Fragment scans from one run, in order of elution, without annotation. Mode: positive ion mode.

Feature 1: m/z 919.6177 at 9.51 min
ProductMz = 226.952; 242.919; 292.966; 294.931; 297.991; 344.191; 362.924; 395.186; 402.283; 467.541; 467.945; 515.228; 553.141; 553.338; 565.974; 592.276; 645.831; 663.838; 677.984; 789.969; 904.546; 917.551
abundance = 72; 93; 55; 49; 73; 53; 54; 53; 57; 52; 48; 57; 64; 67; 53; 66; 51; 57; 77; 100; 49; 64

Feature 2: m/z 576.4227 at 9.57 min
ProductMz = 133.087; 158.966; 208.102; 226.951; 250.105; 251.117; 294.839; 336.919; 348.201; 359.295; 365.177; 443.870; 480.540; 565.911; 573.395; 573.444; 573.513; 573.899; 574.331; 574.397; 574.449; 574.915
abundance = 64; 36; 41; 36; 53; 37; 77; 36; 43; 39; 50; 36; 35; 77; 100; 52; 43; 35; 38; 72; 56; 35

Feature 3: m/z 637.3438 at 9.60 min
ProductMz = 158.964; 226.952; 362.927; 362.959; 363.933; 430.911; 459.217; 473.231; 474.237; 486.208; 492.438; 501.203; 545.248; 549.287; 550.279; 559.266; 573.246; 587.264; 588.268; 589.271; 619.286; 620.291
abundance = 22; 81; 22; 27; 23; 59; 22; 25; 20; 22; 19; 20; 100; 20; 19; 85; 24; 25; 27; 20; 76; 55

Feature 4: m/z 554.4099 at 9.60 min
ProductMz = 144.113; 147.122; 193.104; 221.138; 237.083; 270.277; 299.201; 366.258; 420.877; 452.304; 453.278; 454.529; 494.430; 511.232; 516.452; 518.829; 524.342; 551.232; 551.372; 551.442; 551.900; 552.503
abundance = 53; 59; 53; 53; 51; 43; 45; 55; 45; 46; 53; 47; 72; 46; 55; 51; 46; 58; 46; 49; 100; 66

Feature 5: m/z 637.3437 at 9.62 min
ProductMz = 158.961; 226.952; 362.927; 363.925; 430.909; 472.217; 485.236; 486.229; 514.233; 515.235; 518.295; 545.252; 546.258; 549.239; 559.268; 560.272; 563.261; 573.253; 587.266; 619.290; 620.288; 631.922
abundance = 22; 39; 41; 16; 36; 17; 19; 17; 18; 17; 16; 84; 33; 16; 100; 45; 15; 20; 50; 85; 58; 17

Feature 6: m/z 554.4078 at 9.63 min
ProductMz = 119.053; 146.115; 177.111; 212.141; 259.207; 268.957; 280.888; 282.311; 282.997; 320.686; 328.852; 352.911; 382.826; 420.221; 495.445; 518.345; 538.250; 543.884; 551.410; 551.588; 552.384; 552.593
abundance = 52; 61; 60; 59; 42; 47; 44; 44; 46; 60; 56; 52; 52; 53; 100; 53; 56; 54; 51; 46; 58; 51

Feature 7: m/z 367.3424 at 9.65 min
ProductMz = 107.033; 114.054; 161.130; 184.892; 211.241; 253.871; 282.314; 299.109; 301.174; 327.201; 335.001; 350.266; 351.264; 364.231
abundance = 54; 65; 44; 48; 54; 49; 44; 43; 56; 59; 47; 75; 100; 49

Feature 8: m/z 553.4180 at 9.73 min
ProductMz = 133.085; 203.029; 250.103; 325.231; 352.794; 370.145; 371.367; 417.747; 420.879; 450.203; 464.524; 475.404; 483.811; 509.968; 517.397; 532.246; 544.677; 550.636; 551.314; 551.895
abundance = 79; 64; 100; 79; 60; 60; 60; 84; 63; 54; 55; 54; 61; 64; 67; 61; 58; 78; 87; 64

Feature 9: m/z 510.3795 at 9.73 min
ProductMz = 171.004; 227.748; 232.127; 235.123; 254.134; 254.925; 308.893; 341.313; 371.152; 381.292; 397.239; 457.299; 463.315; 464.515; 475.304; 494.436; 499.836; 507.865; 508.370; 508.578; 508.706; 508.775
abundance = 9; 9; 11; 9; 9; 10; 9; 10; 13; 9; 9; 9; 9; 10; 12; 9; 9; 11; 9; 100; 9; 10

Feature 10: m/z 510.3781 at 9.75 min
ProductMz = 101.063; 148.111; 158.954; 177.045; 238.905; 240.839; 254.283; 285.157; 293.293; 304.898; 306.890; 330.250; 374.878; 388.845; 396.262; 442.873; 444.863; 474.476; 507.249; 507.343; 508.469; 508.579
abundance = 7; 8; 8; 10; 8; 9; 9; 9; 8; 8; 8; 8; 14; 7; 10; 9; 11; 7; 8; 7; 9; 100

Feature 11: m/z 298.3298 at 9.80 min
ProductMz = 103.080; 115.889; 141.822; 180.997; 189.071; 200.204; 222.114; 229.111; 291.758; 296.255
abundance = 91; 77; 96; 77; 63; 70; 71; 64; 66; 100

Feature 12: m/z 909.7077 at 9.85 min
ProductMz = 106.946; 226.950; 290.230; 362.924; 430.911; 449.250; 495.569; 498.893; 522.600; 524.602; 565.868; 572.901; 581.190; 617.197; 634.873; 659.200; 691.814; 704.016; 770.853; 786.682; 787.788; 803.765
abundance = 29; 100; 34; 97; 62; 36; 36; 43; 33; 37; 30; 38; 40; 30; 95; 30; 38; 35; 54; 35; 29; 30

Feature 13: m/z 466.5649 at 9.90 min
ProductMz = 138.915; 143.109; 184.889; 206.252; 226.955; 242.290; 265.959; 288.923; 308.180; 312.777; 313.031; 327.219; 328.170; 357.148; 365.204; 366.251; 384.444; 419.336; 427.427; 463.267; 464.367; 464.881
abundance = 54; 52; 70; 50; 100; 45; 44; 63; 50; 46; 46; 67; 57; 53; 62; 45; 52; 45; 45; 48; 50; 45

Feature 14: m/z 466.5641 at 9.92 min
ProductMz = 109.098; 185.116; 186.998; 188.959; 214.254; 242.289; 252.099; 261.005; 261.909; 262.921; 284.204; 315.137; 329.244; 350.843; 354.382; 396.992; 427.354; 449.425; 463.394; 463.437; 464.448; 464.701
abundance = 56; 91; 61; 61; 48; 100; 54; 46; 53; 53; 47; 48; 89; 48; 51; 46; 64; 53; 74; 59; 47; 55

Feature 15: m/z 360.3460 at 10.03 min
ProductMz = 149.023; 158.964; 226.953; 290.933; 358.371
abundance = 29; 100; 64; 28; 26

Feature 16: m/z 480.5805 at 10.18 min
ProductMz = 188.017; 234.191; 242.283; 256.294; 264.262; 267.058; 288.927; 301.143; 320.864; 323.182; 326.949; 388.846; 389.235; 413.263; 415.356; 437.942; 438.142; 441.293; 445.828; 455.005; 477.286; 477.398
abundance = 46; 46; 50; 70; 44; 52; 49; 53; 44; 48; 50; 51; 48; 100; 50; 46; 50; 44; 51; 48; 48; 61

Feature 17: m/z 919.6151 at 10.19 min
ProductMz = 185.954; 216.921; 217.121; 226.954; 235.139; 242.928; 294.930; 430.910; 431.031; 438.146; 473.823; 476.274; 508.555; 521.217; 537.245; 576.920; 591.441; 593.243; 607.255; 624.262; 821.392; 850.682
abundance = 52; 47; 46; 100; 62; 49; 47; 64; 46; 48; 49; 50; 50; 51; 49; 48; 52; 68; 63; 59; 52; 58

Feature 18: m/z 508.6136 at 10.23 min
ProductMz = 158.957; 184.890; 226.948; 231.134; 232.774; 256.262; 257.261; 270.327; 306.894; 308.258; 308.891; 371.163; 398.799; 445.303; 446.901; 447.464; 465.457; 467.335; 477.796; 505.417; 505.509; 506.269
abundance = 51; 51; 49; 38; 52; 49; 40; 69; 100; 52; 50; 56; 47; 43; 48; 41; 41; 43; 57; 39; 41; 39

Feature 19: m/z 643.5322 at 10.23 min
ProductMz = 133.085; 158.962; 226.952; 228.961; 294.942; 306.897; 310.270; 314.847; 339.163; 339.259; 360.342; 405.199; 439.170; 442.871; 442.946; 507.027; 582.854; 603.432; 607.904; 620.674; 640.441; 641.329
abundance = 52; 47; 59; 38; 52; 34; 39; 47; 52; 43; 48; 39; 48; 39; 42; 39; 47; 54; 41; 41; 100; 42

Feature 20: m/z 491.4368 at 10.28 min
ProductMz = 143.021; 149.170; 159.044; 171.178; 199.052; 208.988; 227.067; 249.199; 353.347; 381.388; 413.471; 436.922; 488.591; 489.095; 489.557; 489.660; 489.762
abundance = 66; 60; 58; 100; 80; 66; 60; 71; 57; 60; 48; 65; 58; 72; 69; 63; 68

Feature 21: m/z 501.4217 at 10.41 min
ProductMz = 124.128; 131.121; 159.041; 181.108; 184.983; 227.068; 229.075; 263.259; 295.089; 296.091; 348.317; 363.109; 379.028; 389.042; 390.051; 393.894; 425.488; 455.098; 457.054; 467.062; 498.799; 499.573
abundance = 8; 6; 18; 7; 14; 100; 8; 7; 15; 6; 9; 32; 9; 13; 6; 9; 7; 7; 6; 7; 6; 9

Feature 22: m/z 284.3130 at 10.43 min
ProductMz = 101.009; 115.018; 146.876; 161.209; 171.882; 178.109; 187.177; 219.036; 221.228; 225.246; 243.152; 246.001; 262.038; 274.714; 279.170
abundance = 80; 82; 86; 69; 73; 69; 71; 92; 73; 100; 82; 73; 92; 96; 78

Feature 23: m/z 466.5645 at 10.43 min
ProductMz = 95.133; 184.984; 227.070; 262.994; 288.973; 292.785; 358.762; 363.441; 367.334; 376.038; 381.446; 389.273; 397.397; 398.966; 399.018; 401.008; 416.275
abundance = 69; 80; 60; 71; 67; 64; 78; 71; 73; 75; 82; 80; 73; 100; 71; 65; 85

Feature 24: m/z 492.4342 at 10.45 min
ProductMz = 214.762; 219.032; 227.066; 231.049; 262.848; 270.226; 304.161; 376.868; 379.039; 391.932; 418.462; 454.015; 469.358; 472.233; 489.565; 489.664; 489.712; 490.052; 490.549; 490.579; 490.748
abundance = 81; 71; 56; 60; 58; 68; 56; 62; 65; 67; 71; 67; 64; 56; 77; 67; 72; 91; 58; 100; 60

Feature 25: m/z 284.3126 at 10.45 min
ProductMz = 116.026; 147.176; 172.052; 202.161; 211.010; 223.987; 234.012; 240.104; 244.017; 257.976; 266.274
abundance = 74; 74; 100; 79; 75; 86; 70; 61; 67; 74; 75

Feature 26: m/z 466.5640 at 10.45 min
ProductMz = 206.263; 227.067; 228.072; 231.933; 235.253; 354.263; 360.215; 363.107; 390.082; 390.274; 427.522; 430.966; 463.394; 466.561
abundance = 100; 84; 73; 84; 78; 78; 84; 76; 76; 82; 78; 73; 78; 80

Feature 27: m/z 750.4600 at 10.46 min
ProductMz = 227.042; 227.069; 332.818; 341.106; 363.118; 449.138; 481.483; 525.117; 567.167; 677.665; 693.714; 693.751; 695.696; 695.767; 709.641; 709.743; 709.829; 710.741; 711.733; 712.748; 747.229; 748.210
abundance = 10; 10; 9; 8; 14; 8; 8; 11; 10; 10; 9; 9; 13; 9; 9; 100; 13; 31; 69; 24; 12; 17

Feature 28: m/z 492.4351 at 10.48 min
ProductMz = 140.148; 219.217; 222.055; 227.079; 227.250; 251.009; 270.030; 279.340; 289.075; 321.032; 329.060; 331.303; 361.327; 373.376; 399.918; 406.898; 421.470; 451.382; 477.239; 484.082; 485.511; 490.075
abundance = 62; 100; 75; 71; 78; 62; 68; 62; 92; 92; 67; 68; 62; 73; 63; 70; 87; 86; 87; 67; 70; 65

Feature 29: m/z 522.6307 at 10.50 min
ProductMz = 95.111; 141.025; 177.207; 184.931; 252.955; 298.852; 320.945; 345.396; 347.200; 355.392; 388.944; 388.981; 395.303; 400.178; 456.962; 489.465; 499.805; 519.575; 519.966; 520.501; 520.718; 520.792
abundance = 60; 61; 52; 82; 52; 50; 86; 52; 54; 49; 100; 55; 49; 56; 79; 52; 50; 69; 50; 51; 65; 51

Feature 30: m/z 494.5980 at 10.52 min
ProductMz = 88.010; 158.966; 162.050; 177.109; 220.938; 226.952; 270.243; 270.318; 277.175; 298.283; 327.309; 357.145; 362.924; 369.977; 377.302; 382.799; 430.916; 471.800; 491.231; 491.416; 492.402; 492.549
abundance = 6; 10; 7; 8; 7; 71; 63; 8; 8; 6; 7; 6; 18; 7; 6; 7; 8; 11; 6; 8; 100; 12

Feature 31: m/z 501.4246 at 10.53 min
ProductMz = 158.964; 184.890; 185.889; 193.118; 226.950; 227.957; 228.963; 230.922; 252.875; 294.940; 318.874; 320.863; 362.928; 363.931; 376.926; 386.972; 388.854; 389.847; 431.374; 466.311; 466.827; 499.360
abundance = 17; 26; 14; 8; 100; 14; 8; 8; 9; 8; 8; 16; 13; 7; 8; 10; 8; 10; 9; 7; 10; 11

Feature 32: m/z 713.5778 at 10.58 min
ProductMz = 158.964; 216.921; 226.949; 262.263; 294.948; 306.910; 312.872; 377.332; 388.850; 442.868; 443.861; 483.112; 488.789; 499.921; 522.594; 638.926; 693.559; 699.215; 709.371; 711.381; 711.511; 711.569
abundance = 86; 60; 73; 46; 55; 52; 58; 49; 53; 100; 51; 51; 48; 58; 63; 45; 46; 45; 45; 51; 59; 51

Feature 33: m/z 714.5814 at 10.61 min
ProductMz = 158.969; 167.085; 200.951; 226.949; 306.899; 310.915; 321.863; 371.159; 373.238; 374.292; 374.928; 379.272; 420.315; 430.911; 446.882; 493.367; 498.819; 510.855; 523.423; 631.488; 712.500; 712.581
abundance = 50; 37; 35; 100; 34; 37; 39; 34; 34; 32; 40; 35; 35; 39; 33; 31; 33; 31; 34; 41; 34; 32

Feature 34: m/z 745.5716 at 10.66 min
ProductMz = 90.975; 158.967; 184.888; 200.951; 226.957; 270.968; 303.832; 336.931; 387.246; 433.282; 503.302; 517.308; 523.609; 610.294; 653.314; 678.537; 693.334; 708.513; 709.382; 710.387; 741.502; 742.644
abundance = 7; 6; 11; 11; 12; 6; 6; 9; 7; 6; 6; 6; 12; 6; 8; 7; 8; 7; 100; 14; 7; 9

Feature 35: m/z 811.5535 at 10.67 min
ProductMz = 158.967; 223.013; 226.952; 260.197; 278.208; 279.196; 372.256; 374.268; 388.246; 389.255; 390.261; 391.266; 392.268; 408.251; 409.256; 424.242; 425.255; 446.218; 460.220; 461.224; 462.218; 627.471
abundance = 22; 26; 22; 24; 20; 19; 49; 90; 44; 28; 93; 20; 20; 68; 33; 37; 19; 20; 100; 31; 39; 48

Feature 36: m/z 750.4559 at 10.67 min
ProductMz = 146.108; 161.104; 325.023; 335.187; 343.225; 386.260; 618.042; 632.405; 637.357; 655.320; 693.357; 694.353; 695.345; 696.351; 709.380; 709.650; 710.383; 710.633; 711.381; 712.380; 713.383; 747.545
abundance = 2; 3; 2; 2; 3; 2; 2; 4; 2; 3; 6; 5; 5; 4; 100; 2; 45; 2; 52; 24; 6; 2

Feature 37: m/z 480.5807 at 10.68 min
ProductMz = 158.040; 172.118; 270.317; 271.116; 371.721; 411.040; 441.293; 441.339; 442.284; 445.260; 446.307; 477.425; 478.341
abundance = 65; 61; 86; 89; 72; 89; 65; 72; 89; 100; 96; 74; 58

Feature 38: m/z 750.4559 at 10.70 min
ProductMz = 226.953; 362.929; 693.349; 709.381; 710.386; 711.381; 712.381; 713.381
abundance = 6; 2; 3; 100; 39; 43; 16; 6

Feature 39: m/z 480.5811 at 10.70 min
ProductMz = 160.918; 172.115; 226.885; 242.283; 254.287; 258.295; 268.318; 275.168; 277.103; 282.816; 340.998; 374.420; 384.990; 411.016; 441.299; 444.803; 447.068; 461.446; 477.317; 477.443; 478.278; 478.315
abundance = 100; 97; 69; 93; 93; 83; 78; 67; 81; 67; 90; 74; 67; 71; 83; 84; 81; 81; 74; 71; 90; 88

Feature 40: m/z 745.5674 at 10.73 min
ProductMz = 132.986; 207.116; 226.949; 227.950; 233.107; 240.059; 242.919; 269.137; 316.937; 367.268; 430.905; 531.329; 615.386; 616.401; 617.372; 653.316; 676.863; 693.348; 709.377; 710.377; 741.533; 742.535
abundance = 3; 3; 4; 5; 4; 3; 3; 4; 4; 4; 4; 4; 19; 5; 4; 5; 4; 6; 100; 12; 8; 5

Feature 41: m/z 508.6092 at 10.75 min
ProductMz = 175.028; 219.208; 226.950; 256.259; 258.276; 284.298; 284.331; 285.305; 298.307; 306.893; 373.161; 389.659; 422.181; 439.159; 441.298; 442.280; 442.933; 465.160; 493.689; 499.352; 506.363; 506.564
abundance = 40; 31; 31; 100; 37; 71; 58; 32; 38; 38; 35; 33; 41; 43; 64; 36; 34; 33; 36; 40; 47; 39

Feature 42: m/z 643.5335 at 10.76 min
ProductMz = 116.108; 226.955; 253.868; 295.130; 346.784; 362.930; 437.946; 439.142; 446.264; 466.285; 507.129; 508.133; 525.629; 526.432; 535.470; 540.354; 587.455; 640.444; 640.944; 641.447; 641.529; 641.947
abundance = 5; 12; 5; 4; 4; 4; 5; 4; 4; 5; 4; 7; 4; 4; 4; 5; 4; 100; 74; 33; 5; 25

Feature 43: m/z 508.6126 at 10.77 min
ProductMz = 158.884; 158.963; 226.951; 256.262; 257.305; 262.912; 263.202; 284.292; 306.133; 306.902; 308.950; 371.164; 381.317; 415.798; 439.149; 439.355; 445.135; 465.383; 468.178; 487.281; 494.450; 505.473
abundance = 29; 34; 61; 100; 30; 30; 31; 68; 31; 53; 38; 57; 37; 30; 32; 30; 29; 30; 30; 32; 29; 30

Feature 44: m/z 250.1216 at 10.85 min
ProductMz = 134.014; 135.057; 156.916; 164.859; 166.083; 167.090; 182.956; 184.895; 187.065; 191.931; 198.877; 232.254; 248.142
abundance = 51; 73; 64; 61; 60; 54; 67; 46; 77; 80; 100; 66; 51

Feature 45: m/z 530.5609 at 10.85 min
ProductMz = 158.961; 189.082; 205.110; 226.951; 227.148; 227.953; 228.960; 260.921; 283.315; 301.177; 303.197; 305.165; 306.122; 392.796; 398.377; 430.908; 480.159; 495.340; 495.853; 521.344; 527.424; 528.433
abundance = 41; 15; 14; 100; 12; 13; 13; 13; 14; 13; 14; 14; 14; 16; 14; 15; 14; 23; 15; 14; 14; 16

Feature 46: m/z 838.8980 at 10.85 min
ProductMz = 136.949; 139.013; 146.115; 158.964; 180.119; 226.950; 252.873; 329.234; 362.924; 383.281; 427.360; 430.914; 566.889; 623.913; 634.889; 642.431; 672.340; 694.811; 702.862; 770.857; 771.857; 784.217
abundance = 11; 9; 9; 33; 12; 100; 11; 10; 41; 12; 11; 30; 22; 11; 15; 11; 11; 11; 36; 13; 16; 9

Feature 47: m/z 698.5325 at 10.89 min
ProductMz = 142.894; 159.007; 216.980; 226.092; 227.009; 227.087; 273.241; 295.012; 329.333; 364.017; 396.979; 431.027; 441.418; 441.477; 499.027; 566.980; 567.029; 570.502; 610.549; 635.049; 695.442; 696.861
abundance = 12; 34; 17; 13; 100; 11; 9; 10; 10; 11; 9; 64; 9; 9; 9; 11; 15; 9; 10; 14; 10; 14

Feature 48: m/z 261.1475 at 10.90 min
ProductMz = 112.898; 127.033; 135.845; 147.145; 178.219; 179.078; 191.076; 191.192; 231.210; 239.002; 240.093; 257.006; 258.226; 259.157; 259.250
abundance = 60; 41; 49; 41; 42; 39; 51; 67; 46; 50; 39; 71; 44; 39; 100

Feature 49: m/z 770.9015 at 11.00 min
ProductMz = 155.996; 159.045; 227.068; 251.290; 295.018; 295.090; 363.116; 390.457; 431.138; 442.528; 473.316; 474.312; 499.153; 500.173; 522.864; 564.636; 567.178; 625.160; 635.195; 701.328; 703.232; 768.983
abundance = 7; 24; 100; 9; 7; 11; 18; 7; 20; 7; 19; 8; 27; 9; 7; 7; 14; 7; 16; 7; 7; 7

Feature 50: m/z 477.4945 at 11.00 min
ProductMz = 166.086; 227.067; 271.117; 363.253; 445.502; 475.508; 475.568; 475.654; 475.691
abundance = 57; 40; 46; 49; 48; 50; 100; 46; 78

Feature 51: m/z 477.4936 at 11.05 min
ProductMz = 148.134; 203.204; 205.204; 222.777; 224.814; 227.067; 229.235; 242.250; 311.348; 343.297; 363.109; 393.136; 410.863; 457.262; 459.065; 474.577; 474.725; 474.755; 475.552; 475.581; 475.681; 475.732
abundance = 42; 31; 26; 24; 35; 34; 23; 25; 28; 24; 25; 30; 23; 32; 26; 28; 30; 24; 23; 100; 19; 24

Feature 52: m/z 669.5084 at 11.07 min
ProductMz = 159.044; 227.067; 243.050; 243.298; 250.227; 272.334; 273.324; 330.915; 363.111; 431.129; 432.141; 470.160; 471.706; 529.162; 635.185; 640.791; 666.257; 667.233; 667.284; 667.325; 667.490; 667.836
abundance = 22; 100; 17; 15; 14; 20; 13; 18; 48; 48; 18; 13; 15; 13; 14; 15; 17; 14; 20; 19; 16; 33

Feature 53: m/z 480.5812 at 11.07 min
ProductMz = 105.109; 190.232; 244.212; 250.235; 277.075; 362.315; 372.368; 438.487; 441.519; 447.287; 477.707; 478.705; 480.583
abundance = 47; 46; 39; 36; 38; 56; 41; 41; 44; 34; 100; 79; 37

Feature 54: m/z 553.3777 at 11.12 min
ProductMz = 71.014; 90.035; 149.168; 309.276; 321.029; 353.002; 362.388; 385.356; 441.445; 442.444; 473.727; 492.806; 497.532; 498.536; 499.547; 508.799; 509.816; 515.542; 531.969; 550.772; 550.899; 551.628
abundance = 4; 5; 4; 4; 4; 5; 4; 5; 15; 7; 5; 4; 100; 36; 7; 9; 7; 4; 5; 4; 4; 8

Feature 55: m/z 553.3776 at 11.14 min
ProductMz = 159.005; 220.799; 223.257; 313.385; 352.989; 409.077; 414.197; 420.993; 439.430; 441.324; 452.446; 485.329; 492.661; 496.685; 497.405; 498.409; 499.413; 515.450; 549.608; 550.765; 551.603; 551.754
abundance = 5; 5; 6; 8; 7; 6; 6; 5; 6; 8; 7; 8; 5; 6; 100; 33; 9; 7; 6; 11; 6; 7

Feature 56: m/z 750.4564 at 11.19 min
ProductMz = 226.951; 362.928; 420.874; 430.916; 494.575; 693.347; 694.351; 702.866; 707.295; 709.381; 709.462; 710.383; 711.307; 711.382; 711.497; 712.381; 713.390; 747.522; 747.586; 747.855
abundance = 3; 2; 2; 3; 2; 4; 3; 2; 2; 100; 4; 48; 3; 52; 2; 23; 7; 2; 4; 2

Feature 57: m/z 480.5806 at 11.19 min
ProductMz = 152.958; 197.899; 206.255; 206.881; 207.016; 214.985; 253.162; 256.294; 257.298; 351.149; 377.282; 462.208; 477.404; 477.446; 477.460; 477.471; 478.300; 478.483
abundance = 51; 51; 65; 49; 56; 75; 51; 55; 63; 55; 68; 58; 49; 63; 42; 100; 61; 44

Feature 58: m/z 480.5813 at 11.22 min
ProductMz = 125.131; 189.162; 226.950; 234.953; 240.229; 250.100; 256.262; 271.316; 282.144; 296.883; 336.405; 341.079; 371.184; 407.192; 413.270; 415.190; 478.400
abundance = 72; 61; 74; 61; 67; 63; 63; 86; 86; 68; 100; 68; 77; 72; 49; 65; 61

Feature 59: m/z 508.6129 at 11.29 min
ProductMz = 57.064; 99.118; 130.940; 132.986; 242.278; 252.146; 254.760; 256.297; 257.294; 284.851; 355.187; 358.156; 371.160; 439.149; 449.790; 466.486; 467.045; 469.802; 505.327; 506.544
abundance = 51; 72; 59; 46; 51; 65; 46; 92; 54; 67; 49; 51; 33; 50; 46; 100; 45; 59; 59; 55

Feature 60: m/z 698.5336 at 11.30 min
ProductMz = 146.115; 158.962; 226.952; 250.109; 250.890; 297.215; 362.923; 371.893; 372.241; 390.275; 430.910; 442.291; 444.378; 536.474; 566.888; 629.932; 630.487; 634.876; 664.940; 675.724; 696.401; 697.005
abundance = 8; 13; 100; 8; 8; 8; 24; 9; 11; 9; 69; 10; 10; 8; 18; 8; 8; 14; 8; 8; 8; 8

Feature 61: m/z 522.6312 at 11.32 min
ProductMz = 151.117; 182.902; 264.731; 270.243; 270.315; 271.243; 271.311; 272.244; 279.233; 293.180; 298.273; 298.995; 299.277; 320.859; 326.296; 357.152; 389.855; 456.845; 517.443; 519.478; 520.433; 520.584
abundance = 4; 4; 4; 34; 11; 8; 5; 6; 4; 4; 47; 4; 27; 7; 5; 4; 4; 4; 4; 5; 100; 8

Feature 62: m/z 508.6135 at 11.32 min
ProductMz = 102.054; 111.087; 137.061; 158.962; 226.949; 256.257; 270.336; 318.785; 331.662; 347.674; 354.895; 439.143; 474.793; 487.975; 490.488; 505.324; 505.472; 506.273; 506.308; 506.416; 506.465; 506.563
abundance = 57; 42; 50; 47; 71; 47; 54; 43; 47; 56; 58; 100; 53; 46; 42; 44; 46; 57; 48; 81; 40; 87

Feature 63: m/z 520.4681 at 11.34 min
ProductMz = 184.890; 192.839; 211.136; 226.949; 242.210; 243.216; 270.241; 271.076; 271.245; 298.273; 299.281; 300.277; 320.868; 326.302; 386.867; 453.154; 460.767; 473.658; 489.308; 518.332; 518.466; 518.562
abundance = 9; 6; 6; 7; 6; 8; 100; 6; 28; 92; 22; 9; 7; 9; 6; 6; 6; 6; 9; 7; 8; 19

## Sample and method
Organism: Cyanobacteria
Mass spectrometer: maXis
Preparation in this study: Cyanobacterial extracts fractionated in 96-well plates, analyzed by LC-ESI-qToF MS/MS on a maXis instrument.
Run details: method: LC-ESI-qToF MS/MS, maXis
Title: Cyanobacteria
